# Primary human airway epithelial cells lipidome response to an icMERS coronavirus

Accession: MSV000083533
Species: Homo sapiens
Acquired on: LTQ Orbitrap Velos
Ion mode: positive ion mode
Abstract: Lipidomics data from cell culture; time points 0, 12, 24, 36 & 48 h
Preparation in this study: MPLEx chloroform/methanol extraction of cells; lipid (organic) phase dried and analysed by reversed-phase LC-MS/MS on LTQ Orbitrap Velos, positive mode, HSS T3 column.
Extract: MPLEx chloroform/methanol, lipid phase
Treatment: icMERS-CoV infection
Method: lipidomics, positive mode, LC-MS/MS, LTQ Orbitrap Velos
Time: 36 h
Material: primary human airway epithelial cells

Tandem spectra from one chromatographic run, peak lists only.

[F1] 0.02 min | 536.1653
{299.062, 100};{281.051, 55};{149.045, 50};{415.037, 47};{344.977, 20};{359.029, 16};{167.056, 15};{223.064, 10};
{221.084, 9};{341.018, 7};{239.095, 7};{326.966, 4};{225.043, 4};{503.108, 3};{147.066, 2}

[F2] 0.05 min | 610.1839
{355.070, 100};{285.010, 28};{221.085, 22};{299.062, 22};{239.095, 17};{149.045, 16};{281.051, 11};{415.037, 10};
{400.985, 10};{418.996, 8};{167.056, 5};{344.977, 5};{266.999, 3};{225.043, 2};{489.057, 2}

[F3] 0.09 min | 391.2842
{279.158, 100};{149.007, 96};{113.112, 35};{261.108, 24};{167.048, 20};{373.206, 13};{331.175, 6};{307.255, 6};
{374.211, 5};{225.051, 5};{355.061, 4};{259.857, 3};{346.999, 3};{363.334, 2};{345.247, 2}

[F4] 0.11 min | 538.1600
{301.059, 100};{299.062, 82};{149.045, 81};{283.049, 45};{281.051, 44};{346.974, 39};{417.035, 34};{300.062, 33};
{167.056, 28};{151.042, 22};{361.026, 19};{282.052, 17};{344.976, 17};{419.854, 15};{345.977, 11};{223.066, 11};
{221.084, 10};{150.044, 10}

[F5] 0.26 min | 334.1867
{317.080, 100};{316.333, 74};{271.010, 45};{171.133, 39};{113.142, 37};{289.234, 31};{306.241, 30};{299.231, 27};
{304.294, 26};{109.028, 24};{169.046, 22};{267.263, 21};{98.988, 19};{274.173, 18};{241.186, 18};{257.020, 17};
{276.178, 17};{167.050, 15}

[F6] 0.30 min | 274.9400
{257.187, 100};{258.193, 58};{239.270, 14};{199.157, 12};{211.166, 10};{233.208, 8};{219.196, 7};{175.087, 7};
{132.942, 6};{190.085, 6};{193.111, 6};{141.157, 6};{111.108, 5};{185.142, 5};{151.177, 5};{256.209, 5};
{234.080, 5};{201.087, 4}

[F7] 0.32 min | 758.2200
{299.062, 100};{359.029, 62};{415.037, 60};{281.051, 49};{355.070, 48};{149.045, 40};{429.090, 35};{221.085, 29};
{341.017, 27};{239.095, 24};{225.043, 21};{503.107, 16};{167.056, 13};{344.977, 6};{295.104, 4};{182.957, 3};
{612.307, 3};{118.986, 3}

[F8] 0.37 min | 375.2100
{357.168, 100};{358.247, 50};{330.368, 31};{313.072, 25};{329.224, 23};{276.947, 21};{317.077, 21};{315.196, 20};
{333.019, 16};{340.290, 13};{248.298, 11};{181.109, 11};{331.350, 10};{334.945, 10};{268.970, 10};{271.766, 10};
{255.249, 10};{280.265, 9}

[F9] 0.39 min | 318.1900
{301.170, 100};{156.976, 54};{300.246, 25};{283.134, 19};{99.086, 13};{241.115, 12};{109.053, 12};{97.116, 11};
{243.099, 9};{169.061, 9};{155.142, 8};{273.129, 8};{208.997, 7};{225.040, 7};{219.997, 7};{285.258, 5};
{258.803, 5};{213.268, 5}

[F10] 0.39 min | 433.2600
{98.984, 100};{210.950, 31};{208.953, 23};{322.917, 6};{320.920, 5};{212.945, 4};{133.087, 2}

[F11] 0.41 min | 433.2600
{320.950, 100};{322.982, 66};{415.267, 43};{319.030, 26};{416.318, 17};{373.153, 17};{321.996, 11};{208.957, 10};
{389.218, 9};{275.284, 8};{343.383, 8};{345.181, 7};{374.228, 6};{211.059, 6};{349.224, 6};{371.129, 6};
{289.084, 6};{388.389, 6}

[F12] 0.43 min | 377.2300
{359.276, 100};{360.225, 57};{317.152, 41};{319.325, 26};{334.835, 19};{299.078, 16};{215.150, 15};{347.296, 15};
{331.265, 14};{332.828, 14};{289.024, 12};{349.048, 12};{341.370, 11};{113.012, 10};{261.238, 9};{333.711, 9};
{199.081, 9};{329.384, 9}

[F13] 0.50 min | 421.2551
{403.224, 100};{404.045, 22};{385.363, 15};{404.911, 14};{377.294, 14};{314.342, 11};{386.460, 11};{319.183, 9};
{315.334, 9};{337.018, 9};{280.884, 8};{317.179, 8};{289.072, 8};{214.072, 8};{348.702, 8};{213.120, 8};
{287.110, 7};{321.398, 7}

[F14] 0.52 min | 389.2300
{371.243, 100};{372.336, 75};{329.161, 29};{345.084, 18};{344.327, 17};{361.225, 14};{327.066, 12};{221.091, 9};
{263.123, 8};{193.229, 8};{310.758, 8};{279.298, 8};{325.941, 7};{241.150, 7};{291.224, 7};{259.208, 6};
{242.890, 6};{253.312, 5}

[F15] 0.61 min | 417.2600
{399.076, 100};{400.183, 54};{373.039, 30};{381.304, 28};{357.092, 28};{329.177, 23};{382.309, 19};{376.190, 18};
{371.329, 15};{342.832, 14};{319.155, 14};{359.356, 13};{209.172, 10};{354.079, 10};{400.982, 9};{307.368, 9};
{255.130, 9};{391.160, 9}

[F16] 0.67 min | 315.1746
{117.051, 100};{297.101, 29};{193.161, 17};{195.102, 8};{255.183, 7};{256.973, 3};{241.146, 3};{195.915, 3};
{237.134, 3};{252.139, 2}

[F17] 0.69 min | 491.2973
{473.163, 100};{431.097, 41};{403.055, 35};{474.118, 28};{449.082, 18};{341.141, 17};{432.174, 17};{309.325, 16};
{455.282, 13};{429.328, 13};{475.866, 12};{384.197, 10};{402.250, 10};{459.705, 10};{401.477, 10};{361.175, 9};
{347.216, 8};{397.291, 8}

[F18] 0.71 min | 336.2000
{319.178, 100};{318.192, 60};{301.244, 22};{273.149, 14};{261.160, 11};{169.043, 11};{224.144, 9};{101.016, 9};
{178.028, 9};{278.081, 8};{115.043, 8};{285.189, 8};{259.225, 6};{250.287, 6};{294.188, 6};{269.244, 6};
{203.131, 5};{258.194, 5}

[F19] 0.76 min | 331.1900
{313.140, 100};{314.160, 47};{253.110, 38};{203.148, 17};{247.045, 12};{255.126, 12};{275.045, 11};{183.196, 11};
{288.192, 10};{171.050, 10};{239.208, 10};{105.098, 9};{175.064, 9};{225.204, 9};{211.198, 9};{201.194, 7};
{169.138, 6};{248.818, 5}

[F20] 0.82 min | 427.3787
{269.177, 100};{315.285, 41};{287.229, 21};{185.108, 19};{409.167, 18};{129.055, 9};{410.191, 7};{369.198, 6};
{367.175, 5};{111.030, 4};{297.231, 4};{141.042, 4};{368.199, 4};{392.466, 3};{381.326, 3};{391.069, 3};
{203.185, 3};{365.060, 3}

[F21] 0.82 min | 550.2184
{221.085, 100};{239.095, 62};{225.043, 58};{149.045, 47};{299.062, 33};{295.103, 27};{281.051, 18};{167.055, 16};
{369.123, 10};{355.070, 9};{319.903, 6};{164.020, 5};{106.885, 5};{442.761, 5};{116.158, 5};{489.500, 5};
{297.096, 4}

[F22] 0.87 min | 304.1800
{287.210, 100};{260.909, 17};{244.096, 13};{260.015, 13};{276.255, 11};{269.238, 10};{245.991, 9};{258.296, 8};
{241.128, 8};{286.253, 7};{242.250, 7};{259.217, 7};{103.009, 6};{169.086, 6};{230.252, 6};{245.256, 5};
{157.133, 4};{214.216, 4}

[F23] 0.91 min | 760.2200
{505.159, 100};{281.023, 73};{431.169, 63};{282.062, 51};{504.233, 43};{429.254, 41};{283.168, 33};{503.085, 32};
{355.075, 23};{430.239, 17};{743.555, 16};{341.922, 14};{716.227, 13};{742.316, 13};{342.994, 12};{357.284, 9};
{447.369, 7};{415.069, 7}

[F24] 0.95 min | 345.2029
{327.146, 100};{328.213, 75};{285.149, 49};{309.184, 32};{300.872, 29};{197.112, 26};{257.149, 23};{139.120, 23};
{183.141, 18};{300.170, 18};{261.108, 18};{225.069, 15};{289.211, 14};{313.219, 14};{317.189, 14};{271.178, 13};
{265.092, 13};{255.208, 12}

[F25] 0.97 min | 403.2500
{385.328, 100};{386.215, 40};{343.157, 32};{367.364, 27};{283.286, 24};{328.970, 16};{345.206, 14};{359.271, 13};
{341.063, 12};{259.285, 11};{271.165, 11};{347.230, 11};{357.394, 11};{340.417, 10};{255.122, 9};{137.005, 7};
{197.114, 7};{305.904, 7}

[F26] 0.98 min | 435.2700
{98.984, 100};{210.950, 28};{208.953, 9};{212.946, 7};{322.917, 4};{294.811, 4};{348.211, 4};{234.286, 4};
{236.812, 4};{241.258, 4}

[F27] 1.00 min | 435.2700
{322.967, 100};{417.207, 66};{418.103, 54};{321.106, 40};{325.040, 40};{375.289, 15};{336.253, 14};{391.099, 13};
{422.147, 13};{213.037, 12};{372.431, 12};{325.983, 12};{281.250, 10};{337.082, 10};{321.896, 8};{399.261, 7};
{291.129, 7};{157.089, 7}

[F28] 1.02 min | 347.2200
{329.149, 100};{330.299, 41};{287.045, 32};{285.271, 28};{302.996, 26};{312.107, 20};{291.027, 18};{275.032, 16};
{191.117, 16};{280.057, 16};{338.960, 15};{259.197, 15};{231.198, 14};{319.295, 13};{289.042, 12};{151.131, 12};
{301.257, 11};{156.106, 11}

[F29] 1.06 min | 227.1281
{209.108, 100};{169.122, 56};{191.202, 28};{181.177, 19};{199.118, 7};{210.235, 5};{124.918, 5};{155.044, 3};
{137.047, 3};{183.161, 2};{165.187, 2};{207.244, 2}

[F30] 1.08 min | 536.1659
{299.062, 100};{281.052, 53};{149.045, 48};{415.037, 44};{344.977, 19};{167.056, 16};{359.029, 16};{223.064, 9};
{221.085, 9};{341.018, 8};{239.095, 6};{326.965, 4};{225.043, 3};{355.070, 3};{503.109, 2};{147.066, 2}
